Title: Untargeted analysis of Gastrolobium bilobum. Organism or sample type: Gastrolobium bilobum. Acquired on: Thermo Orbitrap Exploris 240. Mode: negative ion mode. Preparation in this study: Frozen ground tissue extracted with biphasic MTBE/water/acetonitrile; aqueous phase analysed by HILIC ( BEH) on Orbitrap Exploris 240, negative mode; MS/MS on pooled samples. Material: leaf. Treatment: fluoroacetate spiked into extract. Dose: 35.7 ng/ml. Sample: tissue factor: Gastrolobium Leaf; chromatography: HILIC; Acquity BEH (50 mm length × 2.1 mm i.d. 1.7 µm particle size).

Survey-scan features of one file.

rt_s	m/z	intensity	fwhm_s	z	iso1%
2	202.0579	4.8e4	1	-	-
2	146.9387	4.8e5	1	-	-
2	221.9029	5.1e4	6	-	-
3	50.5200	5.0e4	1	-	-
3	93.0079	4.4e5	4	-	-
3	226.9092	4.5e4	8	-	-
3	91.0105	8.0e4	2	-	-
4	91.0080	3.1e5	1	-	-
4	316.7392	4.9e4	2	-	-
5	146.9386	4.9e5	2	-	-
5	91.0001	3.3e5	2	-	-
6	68.0015	6.4e4	1	-	-
8	93.0079	4.0e5	2	-	-
8	355.1584	5.7e4	6	-	-
9	197.8080	1.3e5	1	-	-
9	195.8109	8.4e4	1	-	-
9	320.9967	8.2e4	1	-	-
9	199.8051	4.4e4	2	-	-
9	226.9785	9.8e4	1	-	-
9	182.8966	9.2e4	1	-	-
9	184.9843	4.5e4	3	-	-
9	386.8413	1.8e5	1	-	-
9	207.8367	1.5e5	1	-	-
9	340.8363	7.6e4	1	-	-
9	136.9098	7.4e4	2	-	-
9	342.8773	7.1e4	1	-	-
9	209.8338	5.7e4	1	-	-
9	394.8911	4.4e4	1	-	-
9	205.8397	1.5e5	1	-	-
9	349.8672	1.4e5	1	1	19
9	336.8589	1.3e5	1	-	-
9	101.9414	7.4e4	3	-	-
9	201.9575	5.0e4	1	-	-
9	98.9490	4.7e4	1	-	-
9	129.9364	4.6e5	1	1	4
9	248.9600	1.5e5	2	-	-
9	174.9261	1.5e5	1	-	-
9	177.9031	1.4e5	2	-	-
9	281.9500	6.4e4	3	-	-
9	58.6056	6.4e4	1	-	-
9	225.8973	6.0e4	1	-	-
9	130.9365	5.6e4	1	-	-
9	147.9470	5.5e4	2	-	-
9	119.9076	5.1e4	2	-	-
9	171.9317	5.0e4	1	-	-
9	586.3743	3.5e5	1	-	-
9	335.8911	3.2e5	1	1	14
9	117.0193	2.9e5	3	-	-
9	285.9085	2.3e5	1	1	7
9	543.4418	1.9e5	1	1	45
9	180.9730	1.8e5	1	-	-
9	165.0227	1.1e5	1	-	-
9	331.9324	1.0e5	1	-	-
9	264.9345	9.9e4	1	-	-
9	385.8735	8.4e4	1	-	-
9	619.3715	7.6e4	1	-	-
9	681.2962	6.5e4	1	-	-
9	65.2653	5.9e4	1	-	-
9	275.8796	5.5e4	2	-	-
9	85.9465	5.0e4	1	-	-
9	257.9196	4.7e4	1	-	-
9	505.3330	4.6e4	1	-	-
9	229.8742	4.5e4	1	-	-
9	348.8593	4.4e4	1	-	-
9	129.9758	5.0e5	1	-	-
9	347.9898	2.1e5	1	-	-
9	553.2891	1.8e5	1	1	36
9	545.2991	1.7e5	1	1	41
9	218.9634	1.6e5	1	-	-
9	223.9086	1.5e5	2	-	-
9	172.9579	1.3e5	1	-	-
9	459.3270	1.1e5	1	1	40
9	599.3813	8.0e4	1	-	-
9	601.3615	7.3e4	1	-	-
9	163.9857	7.2e4	9	-	-
9	383.8804	6.0e4	1	-	-
9	147.9270	4.7e4	1	-	-
9	197.9094	4.4e4	1	-	-
9	422.3063	4.4e4	1	-	-
10	220.1468	2.2e5	1	-	-
10	489.3956	2.1e5	1	1	33
10	171.9469	2.0e5	1	-	-
10	339.2330	1.9e5	1	-	-
10	461.1162	1.0e5	1	1	43
10	133.0142	8.7e4	2	-	-
10	367.9065	8.6e4	1	-	-
10	236.9529	7.4e4	1	-	-
10	313.0786	6.7e4	1	-	-
10	276.1603	6.6e4	1	-	-
10	241.0490	6.2e4	1	-	-
10	353.2151	6.0e4	1	-	-
10	349.9853	4.8e4	1	-	-
10	306.1097	4.6e4	1	-	-
10	479.3746	4.5e4	1	-	-
10	191.0562	2.1e5	1	-	-
10	273.8912	1.9e5	1	-	-
10	195.9058	9.8e4	2	-	-
10	602.3684	9.1e4	1	-	-
10	320.0091	8.5e4	1	-	-
10	363.2001	7.4e4	1	-	-
10	157.9313	6.0e4	1	-	-
10	547.3147	5.4e4	1	-	-
10	583.3860	5.5e5	1	1	43
10	299.9191	4.7e5	2	1	14
10	189.9316	1.9e5	3	-	-
10	495.3694	1.7e5	1	1	42
10	277.9080	1.4e5	1	-	-
10	148.0544	1.3e5	1	-	-
10	113.9889	1.3e5	3	-	-
10	332.0125	1.1e5	1	-	-
10	191.0197	1.1e5	4	-	-
10	148.0502	8.6e4	1	-	-
10	219.9501	8.1e4	1	-	-
10	62.9854	7.5e4	2	-	-
10	521.3556	7.4e4	1	-	-
10	186.9341	7.2e4	2	-	-
10	102.9319	6.7e4	4	-	-
10	523.2794	6.5e4	1	-	-
10	290.1400	6.3e4	1	-	-
10	127.9244	6.2e4	1	-	-
10	417.2721	5.7e4	1	-	-
10	231.9167	5.5e4	10	-	-
10	525.2945	5.3e4	1	-	-
10	509.2993	4.5e4	1	-	-
10	382.3327	5.2e5	1	1	20
10	412.1924	2.9e5	1	1	29
10	372.3040	1.9e5	1	-	-
10	346.1773	1.6e5	1	-	-
10	564.3433	1.5e5	1	1	29
10	399.3226	1.4e5	1	-	-
10	384.1650	1.3e5	1	-	-
10	98.9392	1.2e5	3	-	-
10	82.9719	1.1e5	1	-	-
10	432.3331	1.1e5	1	-	-
10	556.4586	1.1e5	1	-	-
10	338.1614	1.0e5	1	-	-
10	211.1340	9.6e4	1	-	-
10	98.9558	9.2e4	1	-	-
10	63.0440	8.9e4	1	-	-
10	264.1605	6.9e4	1	-	-
10	145.9417	6.6e4	1	-	-
10	401.1575	4.9e4	1	-	-
10	135.0122	4.8e4	1	-	-
10	285.1167	4.7e4	1	-	-
10	311.1687	5.6e5	1	1	20
10	325.1843	3.8e5	1	1	20
10	257.0346	3.8e5	1	-	-
10	297.1530	2.9e5	1	1	19
10	580.3390	2.7e5	1	1	31
10	383.1901	2.5e5	1	1	27
10	291.9270	2.3e5	1	-	-
10	195.1390	2.1e5	1	1	18
10	283.2643	2.0e5	1	-	-
10	395.2441	1.8e5	1	-	-
10	277.1843	1.6e5	1	-	-
10	528.0877	1.4e5	1	-	-
10	216.0877	1.4e5	1	-	-
10	115.9207	1.3e5	3	-	-
10	346.1199	1.2e5	1	-	-
10	393.1964	1.2e5	1	-	-
10	339.1999	1.2e5	1	-	-
10	269.1314	1.1e5	1	-	-
10	501.0686	9.0e4	1	-	-
10	340.1667	8.2e4	1	-	-
10	437.2565	7.8e4	1	-	-
10	328.0761	7.7e4	1	-	-
10	353.2009	7.1e4	1	-	-
10	263.1652	7.1e4	1	-	-
10	88.0040	6.9e4	3	-	-
10	511.3277	6.7e4	1	-	-
10	60.5581	6.5e4	1	-	-
10	199.0069	6.3e4	1	-	-
10	98.9068	6.2e4	1	-	-
10	293.9228	5.5e4	1	-	-
10	536.9871	5.4e5	1	1	26
10	403.3066	3.9e5	1	-	-
10	80.9748	3.5e5	1	-	-
10	393.2777	3.2e5	1	-	-
10	534.9894	2.4e5	1	-	-
10	307.1919	1.8e5	1	-	-
10	440.2235	1.7e5	1	-	-
10	265.1480	1.5e5	1	-	-
10	596.3336	1.5e5	1	-	-
10	379.1950	1.4e5	1	-	-
10	477.2540	1.3e5	1	-	-
10	291.2001	1.3e5	2	-	-
10	503.0661	1.3e5	1	-	-
10	60.7801	1.3e5	1	-	-
10	530.0856	1.2e5	1	-	-
10	277.1444	1.0e5	1	-	-
10	332.1043	9.9e4	1	-	-
10	80.9168	9.8e4	1	-	-
10	78.9188	9.4e4	1	-	-
10	117.9287	9.4e4	2	-	-
10	305.2155	9.1e4	1	-	-
10	225.1496	8.0e4	1	-	-
10	395.2075	7.6e4	1	-	-
10	291.1351	7.5e4	1	-	-
10	294.1346	7.5e4	1	-	-
10	451.2718	7.3e4	1	-	-
10	537.2941	7.0e4	1	-	-
10	145.9309	6.9e4	1	-	-
10	540.9827	6.7e4	1	-	-
10	395.1900	6.2e4	1	-	-
10	371.2595	5.9e4	1	-	-
10	158.9755	5.8e4	2	-	-
10	79.0176	4.9e4	3	-	-
10	461.3243	4.7e4	1	-	-
11	395.2916	3.4e5	1	1	23
11	355.1763	3.0e5	1	1	18
11	410.2912	2.3e5	1	-	-
11	683.2622	2.2e5	1	-	-
11	298.1197	2.0e5	1	-	-
11	355.1583	1.9e5	1	1	28
11	400.2624	1.4e5	1	-	-
11	261.0981	1.4e5	1	-	-
11	685.2603	1.3e5	1	-	-
11	386.2821	1.3e5	1	-	-
11	435.2814	1.3e5	1	-	-
11	562.0079	1.3e5	1	-	-
11	317.2122	1.1e5	1	-	-
11	194.0823	1.0e5	1	-	-
11	188.9417	1.0e5	2	-	-
11	446.2221	9.9e4	1	-	-
11	445.3289	9.5e4	1	-	-
11	395.2756	8.4e4	1	-	-
11	419.2033	8.4e4	1	-	-
11	273.0980	8.2e4	1	-	-
11	364.2858	8.0e4	1	-	-
11	359.1714	7.0e4	1	-	-
11	409.2232	6.3e4	1	-	-
11	397.3072	4.8e5	1	1	28
11	443.3129	4.7e5	1	1	25
11	398.3275	4.6e5	1	-	-
11	433.2840	2.8e5	1	-	-
11	564.0061	2.2e5	1	1	24
11	211.0975	2.0e5	1	-	-
11	413.3024	2.0e5	1	-	-
11	280.1554	1.4e5	1	-	-
11	165.0191	1.3e5	2	-	-
11	303.1601	1.2e5	1	-	-
11	239.9030	1.1e5	3	-	-
11	171.0663	1.1e5	2	-	-
11	271.0825	1.1e5	1	-	-
11	396.3117	1.1e5	1	-	-
11	317.1757	8.1e4	1	-	-
11	227.0575	8.1e4	2	-	-
11	143.9021	7.5e4	2	-	-
11	275.1654	7.4e4	1	-	-
11	187.0976	7.2e4	2	-	-
11	397.2054	6.1e4	1	-	-
11	465.2923	5.6e4	1	-	-
11	425.2527	4.4e4	1	-	-
11	460.3030	5.5e5	1	1	22
11	299.2592	4.0e5	1	1	26
11	427.2815	3.2e5	1	1	21
11	325.1659	2.7e5	1	1	20
11	353.1610	2.2e5	1	-	-
11	309.2072	1.9e5	1	-	-
11	263.9465	1.4e5	1	-	-
11	458.2876	1.3e5	1	-	-
11	432.2715	1.2e5	1	-	-
11	323.2230	9.9e4	1	-	-
11	179.9984	8.9e4	1	-	-
11	195.1026	8.1e4	1	-	-
11	441.2973	8.0e4	1	-	-
11	361.1151	7.8e4	0	-	-
11	224.1655	7.7e4	1	-	-
11	323.1498	7.6e4	1	-	-
11	270.0342	7.2e4	1	-	-
11	387.2865	7.2e4	1	-	-
11	177.0918	7.0e4	1	-	-
11	335.0515	6.6e4	1	-	-
11	372.1664	5.1e4	2	-	-
11	418.2732	3.0e5	1	1	45
11	403.2812	2.3e5	1	-	-
11	384.2148	2.2e5	1	-	-
11	233.9364	1.9e5	3	-	-
11	152.0353	1.7e5	1	-	-
11	439.3066	8.9e4	1	-	-
11	376.2626	8.7e4	1	-	-
11	459.2027	8.5e4	1	-	-
11	422.2862	7.5e4	3	-	-
11	444.2970	6.4e4	1	-	-
11	171.8316	6.4e4	1	-	-
11	371.1710	6.3e4	1	-	-
11	371.1535	6.1e4	1	-	-
11	185.9474	6.1e4	4	-	-
11	411.2867	5.9e4	1	-	-
11	387.2516	5.3e4	1	-	-
11	416.2045	5.1e4	1	-	-
11	115.0036	4.7e4	2	-	-
11	138.0197	4.9e5	1	-	-
11	311.1502	4.3e5	1	1	22
11	421.1416	2.5e5	1	-	-
11	385.2346	1.5e5	1	-	-
11	385.2961	1.5e5	1	-	-
11	297.2435	1.4e5	1	-	-
11	220.0979	1.4e5	1	-	-
11	307.1552	1.3e5	1	-	-
11	281.1394	1.3e5	1	-	-
11	297.1706	1.2e5	1	-	-
11	251.1653	8.7e4	1	-	-
11	335.2232	6.4e4	2	-	-
11	327.1449	5.7e4	2	-	-
11	329.1611	5.3e4	1	-	-
11	355.2125	5.1e4	1	-	-
11	225.0769	4.7e4	1	-	-
11	244.0980	4.7e4	1	-	-
11	257.9131	4.7e4	2	-	-
11	473.2827	5.2e5	1	1	36
11	501.2688	3.1e5	1	1	29
11	341.1607	2.1e5	1	-	-
11	271.2279	1.5e5	1	-	-
11	283.1915	1.4e5	1	-	-
11	377.2297	1.3e5	1	-	-
11	417.2609	1.2e5	1	-	-
11	518.2589	1.2e5	1	-	-
11	443.2765	9.9e4	1	-	-
11	180.8996	9.9e4	1	-	-
11	376.1877	9.9e4	1	-	-
11	400.2711	9.4e4	0	-	-
11	281.1761	9.3e4	2	-	-
11	455.2638	7.9e4	1	-	-
11	432.1742	7.1e4	1	-	-
11	423.1390	6.4e4	1	-	-
11	426.2865	6.0e4	1	-	-
11	238.0722	5.9e4	1	-	-
11	267.1239	5.8e4	2	-	-
11	210.0771	5.6e4	1	-	-
11	297.2073	5.5e4	1	-	-
11	231.9166	5.3e4	1	-	-
11	358.1507	5.2e4	1	-	-
11	325.1296	4.8e4	2	-	-
11	487.2487	4.6e4	1	-	-
11	305.1758	4.6e4	1	-	-
11	430.2271	5.8e5	1	1	21
11	240.1605	4.0e5	1	1	23
11	248.0014	3.2e5	1	-	-
11	311.2228	2.7e5	2	-	-
11	310.9972	2.5e5	1	-	-
11	403.2081	2.3e5	1	-	-
11	325.2021	1.4e5	2	-	-
11	241.1445	1.4e5	2	-	-
11	394.2194	1.2e5	1	-	-
11	249.9983	1.1e5	1	-	-
11	401.2658	1.1e5	1	-	-
11	269.1759	1.1e5	1	-	-
11	257.1393	1.0e5	1	-	-
11	401.2294	1.0e5	1	-	-
11	312.9942	8.5e4	1	-	-
11	405.2049	8.4e4	1	-	-
11	492.2928	6.9e4	1	-	-
11	182.0460	6.7e4	1	-	-
11	169.0506	6.5e4	1	-	-
11	391.2005	6.5e4	1	-	-
11	333.2072	6.3e4	1	-	-
11	165.9791	5.9e4	1	-	-
11	283.1551	5.6e4	2	-	-
11	243.0874	5.5e4	1	-	-
11	297.1345	5.4e4	1	-	-
12	299.1500	5.5e5	1	1	16
12	320.1827	4.1e5	1	-	-
12	309.1708	4.1e5	1	1	25
12	416.3383	3.5e5	1	1	25
12	446.3126	3.2e5	1	-	-
12	121.0295	2.9e5	1	-	-
12	432.3333	2.8e5	1	-	-
12	418.2198	2.7e5	1	1	26
12	449.3237	2.5e5	1	1	24
12	406.3094	1.3e5	1	-	-
12	247.1187	1.3e5	1	-	-
12	499.1719	1.2e5	1	-	-
12	449.2791	1.2e5	1	-	-
12	255.1602	1.1e5	1	-	-
12	267.0663	1.0e5	1	-	-
12	434.2147	9.4e4	1	-	-
12	422.3043	8.2e4	1	-	-
12	199.0612	7.7e4	1	-	-
12	206.0821	7.2e4	0	-	-
12	384.2761	5.3e4	1	-	-
12	243.1966	5.0e4	1	-	-
12	241.1563	4.4e4	1	-	-
12	209.1547	5.8e5	1	1	13
12	476.2978	5.6e5	1	1	21
12	337.1732	5.6e5	1	1	13
12	433.3281	4.7e5	1	1	31
12	274.1772	3.4e5	1	-	-
12	310.1542	2.0e5	1	-	-
12	200.1041	2.0e5	1	-	-
12	316.1401	1.7e5	1	-	-
12	420.2887	1.7e5	2	1	43
12	321.1313	1.2e5	1	-	-
12	507.2958	1.2e5	1	-	-
12	241.0390	1.1e5	1	-	-
12	287.0445	8.9e4	1	-	-
12	289.1209	8.3e4	1	-	-
12	353.0701	7.6e4	1	-	-
12	399.0749	7.0e4	1	-	-
12	229.1810	6.7e4	1	-	-
